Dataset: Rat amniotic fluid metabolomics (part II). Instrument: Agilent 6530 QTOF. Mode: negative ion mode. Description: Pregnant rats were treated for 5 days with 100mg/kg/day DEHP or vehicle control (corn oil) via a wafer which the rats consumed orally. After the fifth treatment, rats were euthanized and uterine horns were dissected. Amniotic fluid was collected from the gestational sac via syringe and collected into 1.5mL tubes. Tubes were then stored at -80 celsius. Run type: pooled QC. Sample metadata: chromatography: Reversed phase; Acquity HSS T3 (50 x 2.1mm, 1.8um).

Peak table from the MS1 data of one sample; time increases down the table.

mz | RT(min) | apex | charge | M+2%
490.218 | 24.11 | 9.9e2 | - | -
102.934 | 24.12 | 3.0e3 | - | -
880.489 | 24.12 | 1.8e3 | - | -
256.238 | 24.12 | 1.5e3 | - | -
954.518 | 24.12 | 1.0e3 | - | -
801.549 | 24.12 | 1.1e3 | - | -
177.844 | 24.12 | 1.1e3 | - | -
479.192 | 24.12 | 9.6e2 | - | -
508.878 | 24.15 | 1.2e3 | - | -
479.183 | 24.15 | 1.1e3 | - | -
102.941 | 24.16 | 3.1e3 | - | -
619.288 | 24.16 | 2.1e3 | 1 | 14
842.570 | 24.16 | 1.0e3 | - | -
554.206 | 24.16 | 9.4e2 | - | -
174.869 | 24.17 | 1.4e3 | - | -
763.550 | 24.17 | 1.3e3 | 1 | -
446.905 | 24.17 | 9.4e2 | - | -
193.858 | 24.17 | 1.0e3 | - | -
365.342 | 24.18 | 2.6e3 | - | -
149.918 | 24.19 | 1.1e3 | - | -
189.870 | 24.19 | 1.0e3 | - | -
232.918 | 24.20 | 1.2e3 | - | -
125.873 | 24.20 | 9.4e2 | - | -
184.898 | 24.21 | 1.7e3 | - | -
912.520 | 24.22 | 2.5e3 | - | -
863.544 | 24.22 | 9.7e2 | - | -
766.518 | 24.23 | 4.9e3 | 1 | 42
906.503 | 24.23 | 2.4e3 | 1 | -
348.950 | 24.23 | 1.4e3 | - | -
974.490 | 24.23 | 1.9e3 | 1 | -
165.894 | 24.23 | 1.4e3 | - | -
947.527 | 24.23 | 1.2e3 | - | -
376.925 | 24.23 | 9.7e2 | - | -
344.092 | 24.23 | 9.6e2 | - | -
817.570 | 24.24 | 3.6e3 | 1 | 19
739.552 | 24.24 | 3.4e3 | 1 | 38
102.938 | 24.24 | 3.3e3 | - | -
879.539 | 24.24 | 1.6e3 | 1 | -
835.519 | 24.24 | 1.5e3 | - | -
762.513 | 24.25 | 4.3e3 | 1 | -
834.507 | 24.25 | 1.7e3 | - | -
219.954 | 24.25 | 1.1e3 | - | -
179.842 | 24.25 | 9.5e2 | - | -
215.956 | 24.25 | 9.4e2 | - | -
807.533 | 24.26 | 1.1e3 | - | -
393.143 | 24.26 | 1.0e3 | - | -
830.507 | 24.27 | 1.0e3 | - | -
431.196 | 24.27 | 9.9e2 | - | -
113.988 | 24.27 | 9.9e2 | - | -
918.548 | 24.28 | 3.5e3 | 1 | 17
840.532 | 24.28 | 1.9e3 | 1 | 60
980.512 | 24.28 | 1.4e3 | 1 | -
908.515 | 24.28 | 1.2e3 | - | -
761.581 | 24.28 | 3.0e3 | - | -
284.267 | 24.28 | 1.4e3 | - | -
986.535 | 24.28 | 1.1e3 | 1 | -
362.945 | 24.29 | 2.5e3 | - | -
182.899 | 24.29 | 2.3e3 | - | -
858.523 | 24.30 | 1.3e3 | - | -
209.920 | 24.30 | 1.1e3 | - | -
248.964 | 24.31 | 2.7e3 | - | -
207.923 | 24.31 | 2.5e3 | - | -
187.876 | 24.31 | 1.1e3 | - | -
221.902 | 24.32 | 1.1e3 | - | -
173.958 | 24.33 | 4.5e3 | - | -
456.218 | 24.33 | 1.9e3 | - | -
954.522 | 24.33 | 9.6e2 | - | -
884.518 | 24.33 | 3.0e3 | - | -
353.344 | 24.33 | 9.5e2 | - | -
962.533 | 24.34 | 3.8e3 | 1 | 22
952.503 | 24.34 | 1.5e3 | - | -
746.511 | 24.34 | 1.1e3 | - | -
171.945 | 24.34 | 9.4e2 | - | -
379.268 | 24.35 | 2.3e3 | - | -
913.513 | 24.35 | 1.3e3 | 1 | -
946.492 | 24.35 | 1.3e3 | 1 | 55
714.507 | 24.37 | 1.6e3 | 1 | -
775.597 | 24.38 | 1.1e3 | - | -
840.583 | 24.38 | 9.3e2 | 1 | -
849.613 | 24.38 | 2.6e3 | - | -
148.930 | 24.38 | 1.9e3 | - | -
788.523 | 24.38 | 1.7e3 | 1 | -
876.577 | 24.38 | 1.7e3 | 1 | -
888.518 | 24.38 | 1.5e3 | 1 | -
321.221 | 24.38 | 1.1e3 | - | -
400.157 | 24.38 | 1.1e3 | - | -
671.409 | 24.38 | 1.0e3 | - | -
788.975 | 24.39 | 4.2e3 | - | -
932.519 | 24.39 | 3.9e3 | 1 | 18
428.187 | 24.39 | 2.8e3 | 1 | -
860.524 | 24.39 | 2.3e3 | - | -
776.557 | 24.39 | 1.7e3 | - | -
850.604 | 24.39 | 1.5e3 | - | -
227.201 | 24.40 | 2.2e3 | - | -
938.535 | 24.41 | 2.9e3 | 1 | 22
403.164 | 24.41 | 1.6e3 | - | -
215.959 | 24.41 | 9.9e2 | - | -
201.889 | 24.43 | 2.6e3 | - | -
171.138 | 24.43 | 2.0e3 | - | -
863.543 | 24.43 | 9.9e2 | - | -
221.904 | 24.43 | 1.1e3 | - | -
353.341 | 24.43 | 9.8e2 | - | -
205.840 | 24.45 | 2.9e3 | - | -
352.918 | 24.45 | 1.9e3 | - | -
140.898 | 24.45 | 1.2e3 | - | -
232.920 | 24.45 | 1.1e3 | - | -
179.840 | 24.45 | 1.0e3 | - | -
193.943 | 24.45 | 1.0e3 | - | -
207.836 | 24.46 | 2.6e3 | - | -
832.513 | 24.46 | 1.5e3 | - | -
197.808 | 24.46 | 1.5e3 | - | -
174.869 | 24.46 | 1.3e3 | - | -
195.811 | 24.46 | 1.2e3 | - | -
215.871 | 24.46 | 1.1e3 | - | -
177.845 | 24.46 | 1.0e3 | - | -
842.549 | 24.47 | 3.0e3 | 1 | 40
128.880 | 24.47 | 1.9e3 | - | -
833.519 | 24.47 | 1.7e3 | 1 | -
982.534 | 24.47 | 1.4e3 | 1 | -
920.562 | 24.48 | 3.5e3 | 1 | 22
988.544 | 24.48 | 1.2e3 | 1 | -
191.861 | 24.48 | 1.1e3 | - | -
910.539 | 24.48 | 1.1e3 | - | -
193.856 | 24.48 | 1.0e3 | - | -
203.886 | 24.48 | 1.9e3 | - | -
740.523 | 24.49 | 1.6e3 | 1 | -
130.877 | 24.49 | 1.6e3 | - | -
790.560 | 24.50 | 2.0e3 | 1 | -
148.934 | 24.50 | 1.9e3 | - | -
381.260 | 24.50 | 1.2e3 | - | -
369.238 | 24.50 | 1.1e3 | 1 | -
590.218 | 24.51 | 2.4e3 | 1 | 88
596.293 | 24.51 | 2.0e3 | - | -
218.956 | 24.51 | 1.8e3 | - | -
175.958 | 24.51 | 9.4e2 | - | -
600.245 | 24.52 | 3.0e3 | 1 | 72
545.292 | 24.52 | 9.3e2 | - | -
814.502 | 24.53 | 4.1e3 | 1 | -
586.265 | 24.53 | 2.0e3 | 1 | 81
944.463 | 24.53 | 2.0e3 | 1 | -
876.479 | 24.53 | 1.9e3 | 1 | -
256.236 | 24.53 | 1.9e3 | - | -
882.495 | 24.53 | 1.6e3 | 1 | -
519.402 | 24.53 | 1.4e3 | 1 | -
804.477 | 24.53 | 1.2e3 | - | -
473.400 | 24.53 | 5.1e3 | 1 | 8
519.407 | 24.53 | 2.0e3 | 1 | -
598.497 | 24.55 | 1.7e3 | 1 | -
911.570 | 24.58 | 2.2e3 | 1 | 25
189.920 | 24.58 | 1.1e3 | - | -
905.559 | 24.58 | 2.3e3 | - | -
973.544 | 24.58 | 1.6e3 | 1 | 25
153.868 | 24.58 | 1.5e3 | - | -
179.895 | 24.58 | 1.1e3 | - | -
121.907 | 24.58 | 1.1e3 | - | -
355.160 | 24.58 | 9.3e2 | - | -
833.533 | 24.59 | 3.2e3 | 1 | -
165.895 | 24.59 | 2.1e3 | - | -
434.236 | 24.60 | 3.2e3 | 1 | -
170.870 | 24.60 | 2.6e3 | - | -
211.918 | 24.60 | 2.5e3 | - | -
215.033 | 24.60 | 2.5e3 | - | -
838.597 | 24.60 | 1.7e3 | 1 | -
818.552 | 24.60 | 1.6e3 | - | -
555.270 | 24.60 | 1.6e3 | - | -
367.219 | 24.60 | 1.6e3 | - | -
528.269 | 24.60 | 1.5e3 | - | -
529.278 | 24.60 | 1.4e3 | - | -
221.945 | 24.60 | 1.3e3 | - | -
179.055 | 24.60 | 1.2e3 | - | -
513.282 | 24.60 | 1.1e3 | - | -
126.882 | 24.60 | 1.1e3 | - | -
955.709 | 24.60 | 1.0e3 | 1 | -
533.279 | 24.60 | 1.0e3 | - | -
848.620 | 24.60 | 1.0e3 | - | -
969.693 | 24.60 | 9.9e2 | - | -
971.706 | 24.60 | 9.6e2 | 1 | 57
217.031 | 24.60 | 9.4e2 | - | -
552.268 | 24.61 | 4.9e3 | 1 | 43
931.721 | 24.61 | 4.6e3 | 1 | -
774.607 | 24.61 | 4.3e3 | - | -
293.179 | 24.61 | 4.2e3 | 1 | -
906.589 | 24.61 | 4.0e3 | 1 | 45
162.839 | 24.61 | 3.9e3 | - | -
495.315 | 24.61 | 3.7e3 | 1 | -
566.247 | 24.61 | 3.4e3 | 1 | 43
542.239 | 24.61 | 2.2e3 | 1 | 97
215.031 | 24.61 | 2.2e3 | - | -
500.297 | 24.61 | 2.1e3 | - | -
172.869 | 24.61 | 2.0e3 | - | -
929.696 | 24.61 | 2.0e3 | 1 | -
311.168 | 24.61 | 1.9e3 | - | -
879.678 | 24.61 | 1.7e3 | 1 | -
520.243 | 24.61 | 1.6e3 | 1 | 62
920.460 | 24.61 | 1.5e3 | - | -
410.236 | 24.61 | 1.4e3 | - | -
512.281 | 24.61 | 1.4e3 | - | -
169.834 | 24.61 | 1.4e3 | - | -
903.679 | 24.61 | 1.3e3 | - | -
393.169 | 24.61 | 1.2e3 | - | -
